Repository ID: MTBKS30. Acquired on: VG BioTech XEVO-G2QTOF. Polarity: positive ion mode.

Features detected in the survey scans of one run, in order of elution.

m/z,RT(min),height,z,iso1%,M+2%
125.088,12.75,1.0e2,-,-,-
109.520,12.81,3.0e2,-,-,-
289.983,12.81,3.0e2,-,-,-
125.985,12.81,3.0e2,-,-,-
100.510,12.81,2.3e2,-,-,-
81.519,12.81,1.7e2,-,-,-
191.478,12.82,1.6e2,-,-,-
109.524,12.83,2.0e2,-,-,-
124.956,12.83,1.6e2,-,-,-
180.966,12.83,1.1e2,-,-,-
302.894,12.84,1.6e2,-,-,-
191.481,12.84,1.2e2,-,-,-
200.973,12.85,2.0e2,-,-,-
161.484,12.85,1.1e2,-,-,-
166.954,12.86,1.6e2,-,-,-
140.950,12.87,3.3e2,-,-,-
158.001,12.87,3.1e2,-,-,-
125.964,12.87,1.8e2,-,-,-
183.960,12.87,1.5e2,-,-,-
308.093,12.87,1.4e2,-,-,-
108.962,12.87,2.3e2,-,-,-
176.952,12.88,2.9e2,-,-,-
242.980,12.88,1.8e2,-,-,-
179.989,12.88,1.5e2,-,-,-
171.960,12.88,1.3e2,-,-,-
330.893,12.88,1.1e2,-,-,-
168.998,12.89,1.7e2,-,-,-
131.930,12.89,1.1e2,-,-,-
171.992,12.89,1.4e2,-,-,-
166.983,12.90,1.8e2,-,-,-
284.911,12.90,2.8e2,-,-,-
170.963,12.90,1.3e2,-,-,-
253.905,12.90,1.2e2,-,-,-
258.915,12.90,2.8e2,-,-,-
160.984,12.90,2.4e2,-,-,-
255.913,12.90,1.3e2,-,-,-
353.834,12.90,1.0e2,-,-,-
258.887,12.91,2.5e2,-,-,-
147.930,12.91,2.0e2,-,-,-
130.960,12.93,2.2e2,-,-,-
213.891,12.93,1.8e2,-,-,-
356.841,12.93,1.6e2,-,-,-
280.914,12.93,1.6e2,-,-,-
146.985,12.93,1.0e2,-,-,-
243.885,12.94,1.2e2,-,-,-
242.887,12.95,3.4e2,-,-,-
140.951,12.95,2.0e2,-,-,-
166.988,12.95,1.7e2,-,-,-
149.932,12.95,1.6e2,-,-,-
159.980,12.95,1.5e2,-,-,-
98.983,12.95,1.1e2,-,-,-
144.982,12.95,3.5e2,-,-,-
155.991,12.95,2.1e2,-,-,-
186.983,12.96,3.5e2,-,-,-
113.019,12.96,2.4e2,-,-,-
111.983,12.96,2.0e2,-,-,-
108.960,12.96,1.7e2,-,-,-
115.968,12.96,1.5e2,-,-,-
158.003,12.97,3.4e2,-,-,-
137.988,12.97,1.8e2,-,-,-
146.979,12.97,1.6e2,-,-,-
280.921,12.97,1.2e2,-,-,-
280.908,12.97,1.1e2,-,-,-
161.463,12.98,1.7e2,-,-,-
141.985,12.98,1.7e2,-,-,-
137.984,12.98,1.1e2,-,-,-
130.007,12.99,1.7e2,-,-,-
109.022,13.00,2.7e2,-,-,-
193.931,13.00,1.3e2,-,-,-
99.511,13.00,1.2e2,-,-,-
149.449,13.00,1.1e2,-,-,-
125.988,13.00,1.1e2,-,-,-
99.015,13.00,1.0e2,-,-,-
171.150,13.01,1.4e2,-,-,-
181.990,13.01,1.0e2,-,-,-
141.982,13.02,1.4e2,-,-,-
174.959,13.02,1.2e2,-,-,-
178.466,13.02,1.0e2,-,-,-
138.480,13.04,1.6e2,-,-,-
188.953,13.04,1.2e2,-,-,-
234.948,13.07,1.8e2,-,-,-
148.972,13.07,1.1e2,-,-,-
127.965,13.07,1.1e2,-,-,-
180.992,13.08,2.0e2,-,-,-
223.982,13.08,1.4e2,-,-,-
170.465,13.08,1.1e2,-,-,-
172.957,13.09,2.4e2,-,-,-
180.984,13.09,1.9e2,-,-,-
90.008,13.09,1.3e2,-,-,-
156.964,13.10,3.7e2,-,-,-
114.970,13.10,2.0e2,-,-,-
156.992,13.10,1.9e2,-,-,-
199.982,13.11,3.1e2,-,-,-
147.971,13.11,1.8e2,-,-,-
140.952,13.11,1.3e2,-,-,-
258.883,13.12,3.0e2,-,-,-
140.956,13.12,1.3e2,-,-,-
148.472,13.12,1.0e2,-,-,-
157.999,13.13,1.3e2,-,-,-
139.970,13.13,1.3e2,-,-,-
141.989,13.13,1.2e2,-,-,-
142.961,13.15,2.7e2,-,-,-
149.988,13.15,1.7e2,-,-,-
137.961,13.15,1.4e2,-,-,-
110.517,13.15,1.4e2,-,-,-
140.995,13.16,2.0e2,-,-,-
200.974,13.16,1.4e2,-,-,-
115.960,13.16,1.3e2,-,-,-
170.469,13.16,1.2e2,-,-,-
102.033,13.16,1.1e2,-,-,-
275.887,13.17,1.4e2,-,-,-
172.974,13.17,1.2e2,-,-,-
111.519,13.17,1.0e2,-,-,-
147.931,13.18,1.0e2,-,-,-
128.970,13.22,1.9e2,-,-,-
149.453,13.22,1.1e2,-,-,-
287.887,13.23,1.1e2,-,-,-
143.961,13.23,2.9e2,-,-,-
117.934,13.23,2.1e2,-,-,-
258.887,13.24,2.4e2,-,-,-
149.929,13.24,1.8e2,-,-,-
172.978,13.24,1.3e2,-,-,-
303.883,13.25,1.7e2,-,-,-
111.984,13.25,1.6e2,-,-,-
184.959,13.25,1.4e2,-,-,-
186.983,13.26,2.0e2,-,-,-
159.970,13.27,3.4e2,-,-,-
142.959,13.28,3.1e2,-,-,-
145.929,13.28,2.5e2,-,-,-
276.898,13.29,1.8e2,-,-,-
131.969,13.29,1.6e2,-,-,-
126.956,13.29,1.3e2,-,-,-
148.972,13.29,1.1e2,-,-,-
154.988,13.31,2.5e2,-,-,-
202.949,13.31,2.7e2,-,-,-
172.979,13.34,1.8e2,-,-,-
145.955,13.34,1.6e2,-,-,-
126.969,13.34,1.1e2,-,-,-
155.973,13.35,1.2e2,-,-,-
186.980,13.36,1.8e2,-,-,-
147.932,13.36,1.4e2,-,-,-
187.962,13.37,1.4e2,-,-,-
210.930,13.37,1.0e2,-,-,-
202.959,13.37,1.0e2,-,-,-
169.965,13.38,2.0e2,-,-,-
154.963,13.38,2.0e2,-,-,-
156.966,13.39,3.5e2,-,-,-
287.885,13.39,2.0e2,-,-,-
107.947,13.39,1.6e2,-,-,-
142.956,13.40,3.0e2,-,-,-
89.504,13.40,2.3e2,-,-,-
199.983,13.40,1.6e2,-,-,-
171.991,13.41,3.0e2,-,-,-
131.966,13.41,1.3e2,-,-,-
89.936,13.41,1.1e2,-,-,-
125.963,13.41,1.0e2,-,-,-
169.974,13.41,2.4e2,-,-,-
140.999,13.41,1.3e2,-,-,-
184.963,13.41,1.2e2,-,-,-
114.965,13.41,1.1e2,-,-,-
193.930,13.41,1.1e2,-,-,-
275.889,13.42,2.4e2,-,-,-
118.944,13.43,2.6e2,-,-,-
202.952,13.43,2.4e2,-,-,-
186.981,13.44,2.2e2,-,-,-
161.968,13.44,1.4e2,-,-,-
276.891,13.44,1.1e2,-,-,-
199.988,13.44,2.2e2,-,-,-
126.972,13.44,1.2e2,-,-,-
96.960,13.45,3.2e2,-,-,-
287.892,13.45,1.4e2,-,-,-
156.960,13.48,2.4e2,-,-,-
140.995,13.48,1.6e2,-,-,-
236.938,13.48,1.4e2,-,-,-
187.959,13.49,1.9e2,-,-,-
112.016,13.49,1.6e2,-,-,-
131.931,13.50,1.6e2,-,-,-
128.972,13.50,1.2e2,-,-,-
258.884,13.51,2.2e2,-,-,-
89.939,13.51,1.8e2,-,-,-
114.970,13.51,1.3e2,-,-,-
263.862,13.51,1.2e2,-,-,-
145.926,13.51,2.6e2,-,-,-
100.933,13.51,1.8e2,-,-,-
145.931,13.52,2.7e2,-,-,-
171.990,13.52,2.0e2,-,-,-
128.967,13.52,1.1e2,-,-,-
187.964,13.53,1.7e2,-,-,-
154.990,13.53,1.6e2,-,-,-
169.975,13.53,1.0e2,-,-,-
117.932,13.54,3.1e2,-,-,-
145.951,13.54,1.3e2,-,-,-
183.963,13.54,1.2e2,-,-,-
139.987,13.54,1.2e2,-,-,-
183.993,13.54,1.1e2,-,-,-
147.936,13.54,1.0e2,-,-,-
89.508,13.55,1.2e2,-,-,-
180.990,13.55,1.6e2,-,-,-
172.980,13.56,1.1e2,-,-,-
158.003,13.56,1.0e2,-,-,-
